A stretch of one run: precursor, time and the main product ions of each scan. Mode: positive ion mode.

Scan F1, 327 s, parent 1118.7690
465.129 : 1000
305.097 : 453
536.165 : 440
292.078 : 411
431.140 : 383
408.108 : 310
104.053 : 286
466.131 : 240
129.102 : 230
485.235 : 229
136.076 : 196
256.130 : 193
363.115 : 175
357.177 : 170

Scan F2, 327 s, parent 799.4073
136.075 : 1000
120.080 : 963
166.085 : 683
129.102 : 543
110.071 : 329
465.128 : 257
104.053 : 227
292.078 : 225
305.099 : 223
238.117 : 193
216.098 : 175
230.113 : 158
235.118 : 151
173.091 : 150

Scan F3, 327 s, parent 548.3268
133.085 : 1000
102.068 : 568
177.110 : 411
124.079 : 238
155.097 : 174
146.094 : 159
265.158 : 148
210.113 : 133
134.087 : 117
144.076 : 115
188.102 : 109
525.288 : 105
166.089 : 103
221.136 : 94

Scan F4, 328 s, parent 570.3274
133.086 : 1000
177.111 : 712
144.077 : 695
166.088 : 408
188.102 : 201
210.117 : 168
138.032 : 166
196.085 : 151
182.056 : 141
221.136 : 135
131.069 : 130
124.081 : 120
419.222 : 117
437.235 : 113

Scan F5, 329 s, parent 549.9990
133.084 : 1000
102.067 : 828
146.090 : 516
177.113 : 387
155.101 : 360
124.081 : 280
111.075 : 204
175.097 : 192
221.140 : 177
50.983 : 136
115.078 : 136
142.100 : 136
166.091 : 136
530.969 : 133

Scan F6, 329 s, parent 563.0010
133.085 : 1000
177.112 : 467
102.065 : 294
166.088 : 279
144.074 : 258
146.094 : 248
221.133 : 196
188.102 : 188
89.062 : 173
210.117 : 148
239.145 : 144
438.229 : 133
134.088 : 131
243.121 : 128

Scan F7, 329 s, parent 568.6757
133.086 : 1000
177.111 : 776
155.100 : 420
166.090 : 376
144.076 : 353
124.081 : 220
175.098 : 181
221.138 : 180
146.093 : 160
178.117 : 160
243.116 : 159
102.065 : 138
131.070 : 136
152.055 : 132

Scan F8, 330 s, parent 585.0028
144.078 : 1000
133.086 : 940
177.111 : 672
166.089 : 510
188.102 : 379
221.139 : 358
254.143 : 232
232.128 : 210
147.038 : 194
178.115 : 192
210.110 : 192
191.771 : 181
199.092 : 179
138.031 : 169

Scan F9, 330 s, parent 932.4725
136.075 : 1000
465.129 : 886
129.102 : 854
120.081 : 719
305.097 : 507
431.140 : 481
292.078 : 479
408.107 : 445
110.071 : 442
536.164 : 433
166.087 : 419
104.052 : 386
237.128 : 354
235.057 : 309

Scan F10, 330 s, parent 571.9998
133.086 : 1000
177.111 : 735
102.067 : 680
124.080 : 283
146.092 : 243
166.090 : 239
199.091 : 215
221.136 : 191
309.186 : 152
159.103 : 135
131.070 : 123
525.283 : 117
569.318 : 117
134.086 : 104

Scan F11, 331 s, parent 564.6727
133.087 : 1000
102.067 : 634
177.109 : 458
146.095 : 271
117.091 : 248
134.088 : 214
124.081 : 179
155.098 : 172
142.091 : 147
161.015 : 146
168.106 : 144
460.277 : 142
473.244 : 126
120.078 : 124

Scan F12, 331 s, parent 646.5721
136.075 : 1000
120.080 : 660
446.259 : 483
248.160 : 459
110.072 : 432
266.122 : 332
209.100 : 316
147.110 : 312
129.101 : 274
337.195 : 263
408.234 : 260
622.292 : 255
379.184 : 248
349.204 : 247

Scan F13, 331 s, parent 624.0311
622.029 : 1000
540.005 : 120
477.988 : 49
558.015 : 38
475.993 : 32
393.969 : 26
624.033 : 25
455.985 : 24
415.972 : 21
413.975 : 20

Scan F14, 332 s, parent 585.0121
133.085 : 1000
177.111 : 684
124.080 : 405
144.075 : 314
155.099 : 270
146.093 : 227
558.010 : 215
166.088 : 210
102.069 : 186
199.125 : 122
349.182 : 113
187.095 : 110
481.258 : 99
110.071 : 97

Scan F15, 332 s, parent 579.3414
133.085 : 1000
124.080 : 501
177.112 : 433
102.068 : 407
146.092 : 200
155.098 : 184
111.071 : 100
190.126 : 89
168.105 : 83
221.135 : 82
134.089 : 81
242.820 : 81
544.868 : 81
175.093 : 79

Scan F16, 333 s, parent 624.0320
622.029 : 1000
540.005 : 115
477.988 : 60
558.015 : 46
475.992 : 35
393.970 : 32
455.985 : 28
413.975 : 26
624.034 : 24
331.953 : 22
415.970 : 21

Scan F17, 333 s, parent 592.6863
133.086 : 1000
177.112 : 518
102.068 : 356
124.080 : 306
155.097 : 240
146.093 : 206
111.072 : 172
134.090 : 123
175.099 : 116
159.101 : 114
199.125 : 105
481.259 : 98
239.148 : 97
117.088 : 87

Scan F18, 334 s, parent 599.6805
133.085 : 1000
177.112 : 682
102.067 : 474
124.082 : 460
146.094 : 385
166.090 : 347
155.099 : 329
199.124 : 273
144.078 : 264
134.089 : 263
178.112 : 218
221.139 : 185
265.160 : 171
525.295 : 170

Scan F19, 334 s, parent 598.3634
177.113 : 1000
133.085 : 926
124.080 : 460
146.094 : 375
129.102 : 287
188.101 : 254
102.068 : 239
110.073 : 237
144.075 : 182
134.089 : 163
155.100 : 157
221.137 : 147
80.954 : 145
276.155 : 145

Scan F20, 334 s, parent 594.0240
133.086 : 1000
102.067 : 498
177.111 : 395
155.098 : 304
146.094 : 214
124.079 : 211
221.135 : 166
313.209 : 155
350.167 : 150
580.832 : 135
276.155 : 125
528.297 : 125
111.071 : 123
117.088 : 123

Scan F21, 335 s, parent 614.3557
133.086 : 1000
177.112 : 590
144.075 : 448
221.136 : 383
155.098 : 380
166.090 : 302
569.314 : 232
168.106 : 210
188.102 : 205
146.092 : 191
113.057 : 184
393.215 : 173
331.211 : 157
204.071 : 151

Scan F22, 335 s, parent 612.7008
133.085 : 1000
146.091 : 323
124.078 : 320
177.111 : 256
188.102 : 152
113.058 : 151
155.098 : 151
110.069 : 149
175.094 : 143
254.140 : 133
131.071 : 125
393.202 : 112
309.183 : 108
437.224 : 106

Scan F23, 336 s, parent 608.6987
133.086 : 1000
146.095 : 446
102.068 : 364
177.111 : 330
124.080 : 266
134.088 : 242
221.133 : 201
136.076 : 189
120.078 : 173
155.097 : 141
244.144 : 141
443.897 : 137
129.102 : 128
125.089 : 123

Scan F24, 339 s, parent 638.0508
133.086 : 1000
124.078 : 542
155.096 : 224
146.093 : 206
602.021 : 172
200.137 : 165
138.133 : 155
188.103 : 140
144.076 : 137
479.295 : 131
120.084 : 130
230.078 : 130
241.085 : 130
299.976 : 130

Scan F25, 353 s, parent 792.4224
129.101 : 1000
729.935 : 449
120.080 : 402
136.075 : 366
227.099 : 343
110.069 : 317
226.115 : 242
711.923 : 240
184.106 : 228
186.083 : 216
197.094 : 204
351.209 : 204
173.093 : 196
286.150 : 194

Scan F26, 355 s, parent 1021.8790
201.087 : 1000
484.202 : 901
413.165 : 800
183.075 : 607
330.129 : 573
102.054 : 368
431.175 : 353
414.162 : 274
284.125 : 269
127.086 : 254
485.205 : 253
502.212 : 245
136.074 : 244
454.193 : 227

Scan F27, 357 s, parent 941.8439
120.081 : 1000
129.102 : 747
148.059 : 378
171.112 : 336
186.122 : 325
212.101 : 325
201.124 : 324
261.144 : 308
295.139 : 282
214.119 : 278
199.107 : 267
298.175 : 263
181.096 : 263
493.277 : 234

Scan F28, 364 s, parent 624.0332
622.029 : 1000
540.004 : 135
477.987 : 50
558.015 : 48
393.970 : 41
455.986 : 31
475.993 : 29
624.034 : 24
415.972 : 22

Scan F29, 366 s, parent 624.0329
622.029 : 1000
540.005 : 122
477.988 : 55
558.016 : 47
455.986 : 37
393.970 : 34
475.993 : 33
413.975 : 24
415.972 : 23

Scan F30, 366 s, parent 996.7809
129.102 : 1000
120.080 : 937
261.144 : 583
201.126 : 426
148.060 : 377
256.127 : 361
186.124 : 297
136.075 : 287
159.092 : 269
410.172 : 269
295.139 : 265
186.085 : 259
535.289 : 253
395.202 : 252

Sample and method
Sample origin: Homo sapiens
MS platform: maXis
Sample: method: aqueous extract, maXis; material: gastrointestinal mucosal biopsy or stool
Dataset: Human dataset
Keywords: Human, Gastrointestinal tract
Repository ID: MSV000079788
